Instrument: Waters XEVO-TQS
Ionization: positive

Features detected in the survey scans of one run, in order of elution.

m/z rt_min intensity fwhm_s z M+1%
183.188 3.96 1.8e6 5 - -
183.060 3.98 3.1e6 9 - -
182.548 3.98 2.6e6 8 - -
165.898 3.98 2.4e6 11 - -
132.725 3.98 2.4e6 13 - -
182.932 3.98 2.3e6 11 - -
130.356 3.98 2.3e6 13 - -
103.970 3.98 2.2e6 21 - -
130.996 3.98 2.1e6 13 - -
144.765 3.99 3.7e6 66 - -
84.757 3.99 3.3e6 42 - -
112.936 3.99 2.8e6 30 - -
132.149 3.99 2.7e6 25 - -
166.730 3.99 2.2e6 9 - -
138.617 3.99 2.1e6 7 - -
143.996 4.01 3.8e6 34 - -
143.740 4.01 2.9e6 94 - -
144.060 4.01 2.6e6 51 - -
131.893 4.01 2.5e6 8 - -
134.134 4.01 2.4e6 11 - -
99.743 4.01 2.0e6 9 - -
170.893 4.01 2.0e6 9 - -
150.528 4.01 1.8e6 10 - -
177.425 4.03 3.2e6 42 - -
174.159 4.03 2.8e6 9 - -
142.523 4.03 2.7e6 40 - -
55.552 4.03 2.6e6 5 - -
182.804 4.03 2.4e6 8 - -
148.607 4.04 3.5e6 14 - -
121.134 4.04 3.2e6 20 - -
142.395 4.04 3.0e6 29 - -
87.895 4.04 2.5e6 12 - -
73.485 4.04 2.5e6 15 - -
181.459 4.04 1.9e6 6 - -
192.282 4.06 4.6e6 12 - -
123.567 4.06 3.6e6 13 - -
167.307 4.06 3.2e6 8 - -
428.369 4.06 3.1e6 22 - -
84.693 4.06 3.0e6 14 - -
85.269 4.06 2.9e6 15 - -
56.257 4.06 2.9e6 6 - -
97.182 4.06 2.8e6 10 - -
167.051 4.06 2.8e6 13 - -
143.420 4.06 2.6e6 16 - -
156.164 4.06 2.5e6 7 - -
140.602 4.06 2.5e6 20 - -
192.218 4.08 5.6e6 12 - -
97.950 4.08 4.7e6 194 - -
192.410 4.08 4.6e6 13 - -
191.705 4.08 4.4e6 10 - -
191.898 4.08 4.4e6 10 - -
145.277 4.08 3.5e6 44 - -
84.885 4.08 3.1e6 25 - -
130.099 4.08 2.9e6 38 - -
97.502 4.08 2.5e6 10 - -
120.621 4.08 1.9e6 11 - -
191.962 4.09 5.5e6 10 - -
192.090 4.09 4.9e6 11 - -
192.026 4.09 4.8e6 11 - -
192.346 4.09 4.7e6 11 - -
192.154 4.09 4.2e6 13 - -
141.307 4.09 3.1e6 16 - -
139.321 4.09 3.0e6 11 - -
191.770 4.11 4.8e6 13 - -
161.415 4.11 4.0e6 13 - -
97.374 4.11 2.6e6 6 - -
191.834 4.13 4.4e6 13 - -
97.566 4.13 3.0e6 19 - -
121.198 4.13 2.4e6 20 - -
56.065 4.14 3.2e6 84 - -
115.818 4.14 3.1e6 108 - -
148.927 4.14 2.8e6 20 - -
98.398 4.14 2.8e6 22 - -
74.382 4.14 2.4e6 12 - -
155.972 4.14 2.3e6 24 - -
170.957 4.14 2.0e6 6 - -
140.858 4.16 3.7e6 121 - -
159.366 4.16 3.5e6 6 - -
98.334 4.16 3.1e6 24 - -
173.903 4.18 2.4e6 9 - -
124.336 4.18 2.3e6 8 - -
165.706 4.19 2.9e6 49 - -
129.139 4.19 2.4e6 6 - -
182.868 4.19 2.2e6 13 - -
428.112 4.21 3.3e6 15 - -
144.188 4.21 2.7e6 9 - -
88.151 4.21 2.5e6 14 - -
427.920 4.23 3.2e6 36 - -
116.266 4.23 3.1e6 8 - -
131.957 4.23 3.0e6 4 - -
166.923 4.23 2.7e6 20 - -
427.792 4.23 2.4e6 9 - -
145.085 4.24 3.7e6 92 - -
427.600 4.24 2.5e6 12 - -
130.292 4.24 1.9e6 10 - -
84.821 4.26 4.5e6 141 - -
84.629 4.26 3.3e6 16 - -
143.676 4.26 3.3e6 18 - -
129.971 4.26 3.1e6 15 - -
183.509 4.28 3.7e6 27 - -
